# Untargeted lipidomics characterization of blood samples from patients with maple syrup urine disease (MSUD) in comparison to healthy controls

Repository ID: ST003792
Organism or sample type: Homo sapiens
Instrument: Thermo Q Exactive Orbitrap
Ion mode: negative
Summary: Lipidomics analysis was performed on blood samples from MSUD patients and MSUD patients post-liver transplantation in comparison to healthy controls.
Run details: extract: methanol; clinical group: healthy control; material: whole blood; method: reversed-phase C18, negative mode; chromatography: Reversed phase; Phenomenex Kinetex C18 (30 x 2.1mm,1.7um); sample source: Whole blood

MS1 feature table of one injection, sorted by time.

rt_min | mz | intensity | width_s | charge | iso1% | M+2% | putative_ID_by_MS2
3.19 | 217.0024 | 1.2e6 | 5 | - | - | - |
3.19 | 311.2227 | 9.1e5 | 5 | - | - | - |
3.19 | 756.5534 | 8.4e5 | 5 | - | - | - |
3.19 | 234.9754 | 7.0e5 | 6 | - | - | - |
3.19 | 722.6300 | 6.9e5 | 5 | - | - | - |
3.19 | 707.5021 | 6.8e5 | 5 | - | - | - |
3.19 | 265.1477 | 6.7e5 | 5 | - | - | - |
3.19 | 726.5105 | 5.8e5 | 4 | - | - | - |
3.19 | 794.5311 | 5.5e5 | 4 | 1 | 45 | - |
3.19 | 811.5722 | 4.3e5 | 6 | 1 | 53 | - |
3.19 | 798.5642 | 4.1e5 | 5 | - | - | - |
3.19 | 235.9733 | 4.1e5 | 6 | - | - | - |
3.19 | 977.7289 | 4.0e5 | 5 | - | - | - |
3.19 | 890.5900 | 3.7e5 | 4 | 1 | 65 | - |
3.19 | 718.6004 | 3.5e5 | 6 | - | - | - |
3.19 | 719.6030 | 3.3e5 | 4 | - | - | - |
3.19 | 158.9379 | 3.2e5 | 4 | - | - | - |
3.19 | 820.5520 | 3.2e5 | 5 | - | - | - |
3.19 | 671.4647 | 2.9e5 | 5 | - | - | - |
3.21 | 714.5080 | 7.1e7 | 5 | 1 | 42 | - |
3.21 | 842.5905 | 3.3e7 | 5 | 1 | 51 | 15 |
3.21 | 764.5229 | 2.3e7 | 5 | 1 | 48 | - |
3.21 | 701.5128 | 6.0e6 | 5 | 1 | 49 | - |
3.21 | 367.3579 | 2.0e6 | 4 | 1 | 25 | - |
3.21 | 805.5790 | 9.1e5 | 6 | 1 | 51 | - |
3.21 | 828.5741 | 8.0e5 | 4 | 1 | 54 | - |
3.21 | 753.5677 | 7.7e5 | 6 | 1 | 65 | - |
3.21 | 725.6049 | 5.7e5 | 5 | - | - | - |
3.21 | 593.3727 | 3.8e5 | 18 | 1 | 45 | 16 |
3.21 | 667.5146 | 3.4e5 | 5 | 1 | 43 | - |
3.21 | 848.5809 | 3.4e5 | 6 | - | - | - |
3.23 | 789.6129 | 2.7e7 | 4 | 1 | 49 | 13 |
3.23 | 792.5762 | 2.6e7 | 4 | 1 | 47 | 7 |
3.23 | 746.5132 | 4.0e6 | 6 | 1 | 48 | - |
3.23 | 830.5913 | 3.6e6 | 5 | 1 | 46 | - | PC 35:2, C43H82NO8P [M+CH3COO]-
3.23 | 813.9777 | 3.5e6 | 5 | 2 | 93 | - |
3.23 | 533.4061 | 3.4e6 | 15 | - | - | - |
3.23 | 824.5811 | 3.0e6 | 5 | 1 | 53 | - |
3.23 | 800.5811 | 2.8e6 | 4 | - | - | - | C44H83NO9P-
3.23 | 854.5909 | 7.8e5 | 5 | - | - | - |
